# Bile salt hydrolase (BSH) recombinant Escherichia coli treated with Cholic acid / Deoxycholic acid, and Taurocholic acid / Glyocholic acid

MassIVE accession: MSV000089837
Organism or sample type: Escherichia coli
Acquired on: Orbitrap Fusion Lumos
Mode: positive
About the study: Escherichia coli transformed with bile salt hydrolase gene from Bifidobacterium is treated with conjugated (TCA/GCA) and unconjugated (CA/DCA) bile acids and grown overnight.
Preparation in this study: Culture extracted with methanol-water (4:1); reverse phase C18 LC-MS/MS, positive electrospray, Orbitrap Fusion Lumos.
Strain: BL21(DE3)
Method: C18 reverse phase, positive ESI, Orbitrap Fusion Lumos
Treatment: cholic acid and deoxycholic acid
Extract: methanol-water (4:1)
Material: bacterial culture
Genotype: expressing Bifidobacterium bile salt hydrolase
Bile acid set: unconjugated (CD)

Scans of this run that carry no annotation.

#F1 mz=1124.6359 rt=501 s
120.0807 0.092; 217.1335 0.111; 245.1284 0.069; 342.1812 0.108; 455.2654 0.139; 472.2919 0.080; 583.3241 0.270; 781.4608 0.343; 926.4984 0.775; 1124.6355 1.000

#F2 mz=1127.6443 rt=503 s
217.1335 0.061; 584.3273 0.087; 585.3298 0.087; 782.4638 0.069; 783.4666 0.126; 784.4694 0.120; 927.5012 0.077; 928.5046 0.243; 929.5072 0.458; 1127.6440 1.000

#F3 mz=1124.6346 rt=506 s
120.0807 0.081; 217.1335 0.101; 342.1812 0.111; 427.2705 0.074; 455.2653 0.143; 472.2919 0.087; 583.3240 0.284; 781.4606 0.365; 926.4983 0.871; 1124.6354 1.000

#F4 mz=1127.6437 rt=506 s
120.0807 0.063; 584.3272 0.095; 585.3303 0.084; 782.4635 0.075; 783.4666 0.131; 784.4695 0.136; 927.5014 0.080; 928.5042 0.247; 929.5065 0.485; 1127.6436 1.000

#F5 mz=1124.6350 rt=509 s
120.0806 0.086; 217.1334 0.108; 342.1812 0.108; 427.2703 0.069; 455.2652 0.146; 472.2918 0.084; 583.3239 0.280; 781.4604 0.351; 926.4980 0.808; 1124.6348 1.000

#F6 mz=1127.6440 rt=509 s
217.1334 0.061; 584.3267 0.094; 585.3295 0.101; 782.4630 0.064; 783.4654 0.101; 784.4684 0.108; 927.5007 0.066; 928.5037 0.239; 929.5059 0.419; 1127.6425 1.000

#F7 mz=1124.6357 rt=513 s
120.0806 0.136; 217.1334 0.155; 455.2652 0.138; 583.3239 0.234; 584.3270 0.259; 781.4604 0.148; 782.4632 0.391; 828.4318 0.178; 926.4979 0.230; 927.5006 1.000

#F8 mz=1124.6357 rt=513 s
120.0805 0.158; 217.1333 0.157; 583.3240 0.150; 584.3270 0.257; 585.3299 0.174; 782.4634 0.226; 783.4666 0.349; 829.4358 0.175; 927.5013 0.375; 928.5042 1.000

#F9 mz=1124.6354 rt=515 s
120.0806 0.094; 217.1333 0.091; 342.1810 0.110; 455.2649 0.144; 583.3237 0.271; 781.4601 0.195; 827.4290 0.303; 880.5287 0.213; 926.4980 0.419; 1124.6345 1.000

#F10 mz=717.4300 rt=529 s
110.0718 0.199; 166.0619 0.293; 229.1558 0.397; 261.1359 0.072; 279.1465 0.252; 376.2001 0.133; 439.2938 0.161; 489.2847 0.259; 699.4227 0.081; 717.4332 1.000

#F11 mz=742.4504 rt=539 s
127.0872 0.094; 155.0822 0.096; 183.1501 0.239; 211.1452 0.211; 324.2299 0.086; 441.3096 0.338; 484.2944 0.074; 512.2894 0.118; 625.3742 0.327; 742.4537 1.000

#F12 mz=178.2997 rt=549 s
98.9839 1.000; 100.0654 0.886; 119.0489 0.756; 145.9904 0.762

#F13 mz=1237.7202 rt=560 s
120.0807 0.082; 217.1335 0.079; 245.1285 0.059; 342.1814 0.072; 455.2657 0.125; 583.3240 0.218; 781.4607 0.204; 1039.5819 0.485; 1106.6235 0.092; 1237.7183 1.000

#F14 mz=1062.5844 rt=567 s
308.1967 0.124; 409.2444 0.165; 519.2924 0.134; 537.3032 0.233; 620.3400 0.142; 638.3504 0.617; 834.4715 0.120; 848.4511 0.571; 852.4822 1.000; 1044.5725 0.149

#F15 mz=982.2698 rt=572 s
310.1034 0.441; 338.0982 0.656; 339.1017 0.495; 468.1441 0.435; 519.1550 0.306; 537.1658 0.537; 664.0971 0.397; 732.1163 0.448; 733.1191 0.928; 846.2031 1.000

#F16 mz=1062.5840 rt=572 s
308.1966 0.146; 391.2339 0.106; 409.2446 0.145; 519.2928 0.132; 537.3035 0.215; 620.3404 0.128; 638.3512 0.609; 848.4521 0.544; 852.4834 1.000; 1044.5736 0.158

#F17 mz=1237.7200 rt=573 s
120.0804 0.059; 217.1331 0.067; 342.1812 0.081; 427.2702 0.051; 455.2647 0.090; 583.3235 0.169; 894.5445 0.219; 926.4979 0.395; 1025.5653 0.057; 1237.7188 1.000

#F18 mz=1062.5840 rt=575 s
308.1971 0.094; 409.2451 0.115; 519.2928 0.101; 537.3035 0.189; 620.3405 0.139; 638.3511 0.529; 834.4719 0.125; 848.4517 0.471; 852.4830 1.000; 1044.5723 0.157

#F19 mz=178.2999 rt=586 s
75.0958 0.519; 79.0797 0.457; 85.0985 0.575; 98.9841 0.764; 100.9146 0.557; 121.9453 0.490; 134.0961 0.512; 159.9640 1.000

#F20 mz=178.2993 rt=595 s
159.9639 1.000; 160.8766 0.526; 173.0626 0.478

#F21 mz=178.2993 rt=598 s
98.9841 1.000; 150.9459 0.730

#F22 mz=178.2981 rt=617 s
71.8902 0.691; 126.8757 0.631; 134.0964 0.841; 159.8095 0.735; 159.9640 1.000; 166.9412 0.605

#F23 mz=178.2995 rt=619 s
56.9623 0.675; 66.9541 0.710; 79.0885 0.720; 80.9660 0.610; 83.8981 0.698; 91.0542 1.000; 98.9840 0.909; 159.9637 0.723; 173.2085 0.623

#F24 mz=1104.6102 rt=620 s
230.1135 0.147; 344.1817 0.195; 436.0754 0.174; 467.1411 0.332; 663.0946 0.162; 776.1789 0.543; 875.2473 0.346; 990.5444 0.924; 991.0460 1.000; 1104.6094 0.521

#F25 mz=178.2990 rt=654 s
54.9374 0.517; 56.9879 0.415; 65.0559 0.434; 82.9717 0.444; 86.0378 0.392; 91.0540 0.739; 126.0412 0.433; 134.0963 0.626; 159.9640 1.000

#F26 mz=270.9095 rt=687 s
148.0695 0.074; 148.0750 0.102; 148.0808 0.145; 148.0864 0.091; 148.0918 0.076; 209.9073 0.079; 218.9126 0.058; 240.2319 1.000; 247.8930 0.145; 254.2474 0.154

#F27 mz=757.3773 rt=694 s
148.0732 0.056; 148.0787 0.094; 148.0842 0.081; 148.0896 0.053; 199.1076 0.139; 227.1025 0.208; 229.1180 0.059; 267.1340 0.112; 344.1816 1.000; 414.2024 0.082

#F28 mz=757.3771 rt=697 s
148.0701 0.091; 148.0755 0.118; 148.0811 0.167; 148.0867 0.091; 148.0924 0.080; 199.1075 0.113; 227.1026 0.220; 267.1336 0.197; 344.1816 1.000; 414.2012 0.091

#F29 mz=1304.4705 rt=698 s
230.1134 0.190; 538.2147 0.257; 649.2463 0.839; 762.3308 0.188; 765.2335 0.391; 863.2104 0.426; 878.3183 0.314; 976.2949 1.000; 977.3864 0.610; 1075.3632 0.736

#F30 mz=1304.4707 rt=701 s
329.1817 0.217; 538.2144 0.219; 649.2457 0.828; 762.3304 0.223; 765.2332 0.391; 863.2107 0.500; 878.3170 0.418; 976.2943 1.000; 977.3851 0.600; 1075.3622 0.784
